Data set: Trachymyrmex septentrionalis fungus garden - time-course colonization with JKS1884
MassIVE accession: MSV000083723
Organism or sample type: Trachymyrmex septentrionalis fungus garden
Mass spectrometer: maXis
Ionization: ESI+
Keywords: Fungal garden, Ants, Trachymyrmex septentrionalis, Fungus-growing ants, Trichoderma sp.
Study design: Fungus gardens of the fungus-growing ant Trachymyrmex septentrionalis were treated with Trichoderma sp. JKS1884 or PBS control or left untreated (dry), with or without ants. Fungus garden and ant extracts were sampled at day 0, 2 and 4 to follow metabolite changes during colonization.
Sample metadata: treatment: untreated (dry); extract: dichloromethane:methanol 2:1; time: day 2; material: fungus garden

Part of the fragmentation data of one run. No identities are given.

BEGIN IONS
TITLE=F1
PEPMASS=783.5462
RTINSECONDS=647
125.0038 5
147.1140 5
163.1581 5
171.1073 5
184.0735 26
219.1161 7
237.1170 5
242.1503 4
290.2353 5
337.1546 6
352.2187 6
371.1811 8
395.2226 5
433.3047 100
434.3151 36
477.2764 5
509.3506 5
697.5519 8
715.5607 95
716.5660 36
717.5599 16
726.6456 5
781.5917 6
END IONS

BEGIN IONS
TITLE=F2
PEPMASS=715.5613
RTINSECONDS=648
173.0959 3
191.0926 2
377.3146 3
378.3173 2
394.3134 3
433.2407 2
433.3069 100
434.3087 27
435.3121 6
436.3195 3
437.3199 2
697.5305 5
715.5600 31
END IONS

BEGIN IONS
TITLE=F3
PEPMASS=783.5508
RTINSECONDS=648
122.1061 5
124.0968 5
146.9829 5
149.1249 5
157.1048 10
181.1288 6
183.1408 5
184.0720 18
185.1332 5
197.1291 5
199.0750 6
207.1026 5
210.9967 5
213.1084 5
217.0911 6
258.1975 6
317.2553 5
318.2241 6
341.3175 7
386.3330 6
433.3075 100
434.3128 37
435.3039 10
452.3559 9
453.3593 6
537.4387 6
606.4708 5
697.5479 6
715.5615 81
716.5690 44
717.5676 10
718.5925 6
781.5307 5
781.6320 5
END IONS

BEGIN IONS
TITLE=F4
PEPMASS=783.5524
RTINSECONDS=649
113.0073 3
161.1327 5
174.1318 4
184.0760 19
203.1458 4
256.2280 4
285.1205 3
340.3925 3
393.3288 3
416.2997 3
431.3051 3
433.0772 3
433.2403 3
433.3051 100
434.3113 25
435.3246 7
457.2588 3
505.4115 3
561.3687 4
697.5924 3
704.9138 3
715.4521 3
715.5666 54
716.5746 34
717.5683 11
END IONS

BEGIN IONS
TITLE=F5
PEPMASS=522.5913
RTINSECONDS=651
197.1159 5
237.1446 7
239.2348 9
246.2021 5
256.2959 5
268.3055 36
270.3171 5
271.2596 5
271.2891 6
272.3041 6
282.2993 7
296.3305 10
300.3334 9
328.3590 7
335.2039 6
352.3571 11
366.4193 5
370.3677 13
506.5743 9
520.5795 10
522.5970 100
END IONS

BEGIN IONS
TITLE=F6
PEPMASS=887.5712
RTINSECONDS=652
115.9612 2
181.0485 2
245.0779 3
283.0204 5
284.0284 3
335.2228 2
336.2184 2
459.2135 6
462.2525 3
487.2462 2
499.2409 2
515.2236 3
515.2497 3
516.2454 2
519.3544 2
520.3666 3
552.5090 2
575.2661 3
576.2482 2
593.2690 3
809.5443 2
827.5148 3
827.5663 5
828.5349 3
828.6119 2
887.5660 100
END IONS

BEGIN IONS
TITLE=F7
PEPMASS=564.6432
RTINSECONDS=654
213.0441 1
219.1734 1
226.9503 1
250.0539 1
256.3012 1
257.1546 1
282.2820 1
284.2552 1
284.2979 1
284.3294 2
296.3396 1
299.2988 1
300.3245 1
310.3087 1
310.3474 1
311.2972 1
312.3487 1
313.3642 1
324.3093 1
327.3838 1
328.3533 4
329.3652 2
340.3658 1
352.3564 1
353.3961 1
378.4074 1
397.4647 1
548.5660 1
561.4958 1
562.4027 1
562.5925 1
562.6300 2
564.6419 100
END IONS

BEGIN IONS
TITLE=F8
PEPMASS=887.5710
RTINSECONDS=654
173.1266 4
283.0221 3
377.2945 5
382.1675 3
390.2375 4
450.3054 4
515.2428 4
519.3357 4
593.2826 3
715.5798 7
745.5721 4
827.5574 7
887.5713 100
END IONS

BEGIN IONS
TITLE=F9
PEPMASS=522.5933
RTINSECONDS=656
113.0664 4
122.0874 4
123.0488 4
179.0816 4
179.1067 4
200.2056 4
254.2905 4
267.2637 4
268.3011 16
270.3167 12
282.3127 4
295.1517 4
296.3293 9
300.3286 11
323.3300 6
328.3597 7
341.4086 4
356.3826 5
370.3696 15
394.4331 4
436.4976 4
463.2471 3
506.5674 7
520.5780 7
522.5948 100
END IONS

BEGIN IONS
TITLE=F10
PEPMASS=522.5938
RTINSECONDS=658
133.9781 5
157.1076 4
170.9961 5
180.1048 4
200.2070 4
210.0453 4
223.1099 4
241.0321 4
241.2674 4
256.2896 7
263.1456 4
267.2682 6
268.2947 8
269.3027 6
270.3069 7
282.3206 11
284.3270 4
286.3056 5
296.3263 9
300.3278 6
319.1542 4
328.3593 13
329.3592 4
334.3479 4
336.1924 4
338.3696 7
352.3708 4
354.3176 4
355.2230 5
357.3860 6
370.3749 6
370.4008 6
506.5624 14
520.5768 11
522.5936 100
END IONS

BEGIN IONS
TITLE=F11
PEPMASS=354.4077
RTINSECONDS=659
109.0763 1
184.0075 1
216.2383 1
217.0820 1
242.2903 1
266.2118 1
282.3182 1
295.1841 1
300.3244 10
301.3305 1
310.3466 1
336.3207 1
354.4079 100
END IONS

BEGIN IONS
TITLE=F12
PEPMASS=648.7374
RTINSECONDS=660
147.1231 4
159.1577 4
204.1106 4
328.3596 10
353.2808 4
354.3645 4
563.2477 4
609.4893 6
646.5496 4
646.7108 11
648.7346 100
END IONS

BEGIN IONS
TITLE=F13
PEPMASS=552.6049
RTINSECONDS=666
123.1227 3
133.9798 4
145.1026 4
180.1162 4
211.1403 4
215.0892 3
251.0382 3
256.3033 4
267.2668 11
268.2705 8
282.3085 4
284.3274 9
296.3297 39
298.3111 6
300.3244 8
306.2247 4
309.1361 4
311.3547 5
314.3088 5
338.3588 4
341.4062 3
352.3888 3
356.3891 23
357.4008 3
517.2962 4
534.5859 8
550.6224 96
552.6028 100
END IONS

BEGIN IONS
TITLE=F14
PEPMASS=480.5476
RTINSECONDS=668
171.1055 5
212.2386 4
223.0981 4
227.2534 5
256.2878 4
268.9607 4
328.3547 4
435.2479 4
463.2198 4
478.5178 5
480.5449 100
END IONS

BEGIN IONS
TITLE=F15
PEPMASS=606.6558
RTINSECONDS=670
121.1058 9
235.0981 7
245.2759 5
247.2103 5
267.2679 11
276.2420 5
282.3209 9
295.3133 7
296.3349 13
300.3262 7
323.3241 12
326.3757 6
335.1485 9
340.3826 6
352.4125 5
353.4118 10
481.2893 6
603.4595 6
606.6526 100
END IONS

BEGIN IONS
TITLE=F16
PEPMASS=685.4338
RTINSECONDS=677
123.0465 5
165.0951 6
207.0200 5
219.1788 5
299.1459 9
342.1931 5
414.3147 5
430.3802 5
447.3415 6
465.7740 5
495.3915 5
511.3734 6
518.2878 5
617.4963 6
619.5301 6
683.5806 8
685.4355 100
END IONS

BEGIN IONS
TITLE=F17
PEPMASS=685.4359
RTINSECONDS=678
111.1222 6
151.0423 6
158.9554 6
177.1689 6
259.2065 7
299.1953 5
351.1482 7
599.2611 7
618.5894 7
685.4331 100
END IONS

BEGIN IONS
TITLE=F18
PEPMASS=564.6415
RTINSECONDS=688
281.2929 10
282.2787 52
283.2818 11
299.3072 9
300.3271 1
309.3244 6
310.3105 66
311.3129 14
312.3625 1
327.3348 8
328.3694 2
562.6300 2
564.6414 100
END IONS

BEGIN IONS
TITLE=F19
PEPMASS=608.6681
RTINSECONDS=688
99.0516 6
239.1075 6
253.1506 7
267.2688 9
276.9494 5
281.2956 12
282.2195 5
282.2499 8
282.2799 71
282.3134 17
283.2813 19
295.2931 7
296.3262 11
299.3011 7
299.3221 12
300.3289 5
301.3276 6
309.3225 6
310.3071 45
323.3329 6
327.3361 23
328.3557 18
338.0523 5
338.3971 5
340.3871 7
341.3905 8
352.3875 14
357.3800 7
371.3608 6
410.3963 5
509.0598 5
565.5651 17
590.6505 11
605.6673 7
606.6535 100
608.6626 80
END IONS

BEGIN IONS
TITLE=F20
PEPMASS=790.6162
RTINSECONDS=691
166.0168 3
176.0366 3
176.9951 3
184.0719 3
195.1389 2
197.0759 2
337.2039 3
361.2080 3
362.2570 3
420.2687 43
421.2778 8
627.5522 2
722.5319 4
722.6329 100
723.6309 48
724.6368 21
725.5773 3
725.6512 3
788.5227 2
788.6279 3
END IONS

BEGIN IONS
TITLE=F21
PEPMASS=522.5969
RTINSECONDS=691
115.9719 6
151.0800 7
167.0671 5
239.2425 6
240.2700 5
268.2912 17
269.0960 7
269.2907 7
270.3147 20
272.2945 6
283.3208 5
284.3380 6
328.3548 18
498.0484 6
520.5707 6
522.5934 100
END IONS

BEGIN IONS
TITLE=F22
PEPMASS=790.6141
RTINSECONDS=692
120.9925 6
125.0908 2
211.0929 2
211.1521 2
223.0925 2
235.1037 2
237.1051 2
242.0762 2
265.1182 2
420.2657 31
421.2688 9
431.2480 2
467.3002 3
650.5136 2
722.5044 3
722.5582 9
722.6262 100
723.6335 56
724.6324 15
725.0519 2
725.5640 2
725.6161 3
786.6574 2
788.5024 3
788.5818 2
END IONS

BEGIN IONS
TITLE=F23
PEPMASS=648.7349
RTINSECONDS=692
137.0623 5
149.0995 4
151.1611 3
189.1632 4
296.3120 3
328.3664 3
339.3920 4
340.3912 8
373.0093 3
381.2979 3
585.6243 4
646.3949 4
646.7318 4
648.7355 100
END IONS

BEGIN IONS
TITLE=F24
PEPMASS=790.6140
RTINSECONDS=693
120.9929 7
121.9950 3
123.0815 3
124.0874 2
146.9781 3
184.0815 3
186.0089 2
219.0978 2
275.1232 2
340.2914 2
353.3624 2
362.2725 2
393.2850 2
402.2620 5
420.2738 21
421.2707 11
441.2454 3
506.2784 2
568.4495 2
720.4268 2
722.5467 4
722.6324 100
723.5472 2
723.6302 48
724.6316 13
725.6040 4
788.5006 8
END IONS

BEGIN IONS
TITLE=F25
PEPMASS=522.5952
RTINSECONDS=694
123.0496 4
191.0695 5
223.1001 7
239.2425 7
243.2932 5
256.2726 5
256.3027 6
268.3013 11
270.3210 4
282.3174 4
294.3151 4
296.3423 5
297.3330 8
299.3481 5
316.1569 4
370.4164 4
519.2429 4
520.5710 7
522.5937 100
END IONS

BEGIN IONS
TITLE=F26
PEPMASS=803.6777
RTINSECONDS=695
184.0768 6
249.1221 5
300.1147 5
313.1501 7
457.4023 6
481.3198 7
482.3142 5
667.3245 6
673.4565 5
685.4582 5
755.9711 6
800.6729 7
803.6722 100
END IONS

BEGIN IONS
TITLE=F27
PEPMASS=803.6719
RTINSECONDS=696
137.0580 6
137.9720 4
185.9923 6
195.0968 4
203.9494 4
203.9953 5
368.2052 4
390.1625 4
446.3383 4
461.1771 5
478.1746 6
734.6629 5
800.6416 4
803.6760 100
END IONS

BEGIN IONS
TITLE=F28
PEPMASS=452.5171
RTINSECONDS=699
125.0265 6
162.9857 4
191.0785 4
228.2699 4
282.3197 6
284.3319 18
300.3210 5
367.1713 4
392.9881 5
407.2380 5
450.3989 4
450.4663 5
452.5158 100
END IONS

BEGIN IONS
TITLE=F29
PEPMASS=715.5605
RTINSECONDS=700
109.1056 5
122.0381 4
135.1250 8
145.1039 6
197.0751 5
209.0800 6
269.3089 4
291.1259 5
297.1063 5
328.3145 4
340.3695 6
378.3346 5
379.3101 4
390.2373 4
412.1798 4
414.3414 5
433.2397 5
433.3069 100
434.3095 36
435.3233 9
502.2489 5
713.6317 5
715.5650 36
END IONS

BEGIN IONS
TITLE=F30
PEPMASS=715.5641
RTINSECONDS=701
105.0739 3
182.0851 2
184.0761 3
213.1629 2
235.1693 3
270.3119 2
296.2404 2
326.3716 3
354.3733 3
375.0584 3
433.3080 100
434.2427 6
434.3123 31
435.2270 3
435.3155 6
498.2571 2
713.6653 2
715.5654 29
END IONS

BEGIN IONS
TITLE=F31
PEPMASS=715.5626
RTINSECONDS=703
133.0661 3
184.0753 3
253.1600 2
286.1432 3
333.2072 2
378.3235 3
393.3131 3
433.3080 100
433.4102 2
434.2448 3
434.3056 26
435.3079 6
453.3305 3
697.5723 3
715.5659 32
END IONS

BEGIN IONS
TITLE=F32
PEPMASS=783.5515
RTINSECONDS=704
124.0924 12
146.9839 7
184.0760 26
185.0940 6
206.1504 5
305.2562 4
336.3270 4
433.3078 100
434.3086 32
435.3096 8
527.2309 5
551.3259 6
700.5833 5
715.5669 63
716.5122 5
716.5721 43
717.5838 24
END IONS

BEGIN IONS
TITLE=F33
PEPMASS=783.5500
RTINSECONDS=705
124.0902 9
147.1230 5
167.9739 5
184.0777 14
207.0958 6
209.1240 6
433.3049 100
434.3125 58
451.3190 8
539.2878 5
607.4010 8
697.5515 9
715.5607 84
716.5697 55
717.5828 11
718.5223 6
720.0448 5
763.4297 5
END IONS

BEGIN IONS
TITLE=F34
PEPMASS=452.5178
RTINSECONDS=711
137.1332 8
144.1830 10
200.2421 6
256.2625 6
257.1017 6
282.3192 6
284.3058 5
284.3391 8
298.3159 5
300.3234 15
310.1602 5
310.3415 9
317.1276 5
329.3654 10
341.3572 5
354.8179 6
356.3887 6
450.4808 5
450.5139 10
452.5176 100
END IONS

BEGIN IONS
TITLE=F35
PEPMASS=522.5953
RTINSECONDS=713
97.1102 6
119.0945 7
124.0945 5
169.1998 5
177.1450 4
181.0870 4
191.1415 4
204.9807 5
238.1213 4
239.2331 6
256.2975 4
257.3000 4
268.2995 20
270.3241 7
272.3192 4
280.2912 4
284.3205 4
296.3292 29
300.3176 5
439.9425 5
518.3967 4
520.3301 5
520.5534 7
522.5949 100
END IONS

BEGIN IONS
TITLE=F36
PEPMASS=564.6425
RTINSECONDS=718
109.1060 1
199.1501 1
201.0037 1
222.1608 1
229.1086 1
241.1055 1
256.2968 1
265.1479 1
267.2678 1
279.2020 1
281.1336 1
282.2802 2
284.3264 2
285.3328 1
299.3046 1
300.2868 1
303.1526 1
309.3228 1
310.3097 4
311.3183 1
312.3254 1
312.3660 1
328.3535 5
334.1671 1
336.3348 1
354.3146 1
548.5751 1
561.4013 1
562.6279 2
564.6420 100
END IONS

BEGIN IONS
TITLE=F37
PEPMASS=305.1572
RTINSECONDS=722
135.9738 4
149.1012 4
170.9657 4
233.0814 4
257.1255 4
259.1575 4
303.1441 7
305.1577 100
END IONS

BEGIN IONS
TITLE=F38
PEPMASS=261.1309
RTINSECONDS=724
107.0651 6
151.0661 6
161.1001 8
175.0998 5
220.1689 5
233.8933 5
256.8913 5
261.1276 100
END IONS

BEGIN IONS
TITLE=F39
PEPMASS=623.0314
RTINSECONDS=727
248.9209 4
248.9785 6
267.9425 4
269.9389 5
274.9377 6
288.9922 4
289.9448 5
300.3261 25
301.3266 6
311.9455 6
331.9514 15
340.3891 5
349.9667 8
351.9593 10
352.9420 5
353.9560 11
373.9589 4
391.9719 5
393.9698 21
395.9678 5
411.9826 6
413.9746 19
415.9721 20
455.9867 22
457.9837 4
475.9921 25
477.9873 42
478.9846 4
496.0012 5
539.9476 5
540.0079 100
541.0135 9
558.0202 26
620.7053 37
621.4265 7
623.0314 96
END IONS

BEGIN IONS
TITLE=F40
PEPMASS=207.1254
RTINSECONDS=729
95.0658 6
109.0809 7
110.0809 7
121.0787 8
124.0897 43
148.0907 100
149.0710 8
149.0953 11
163.0786 6
163.1055 16
163.1278 7
164.1198 5
165.1161 22
166.1058 10
167.0828 7
END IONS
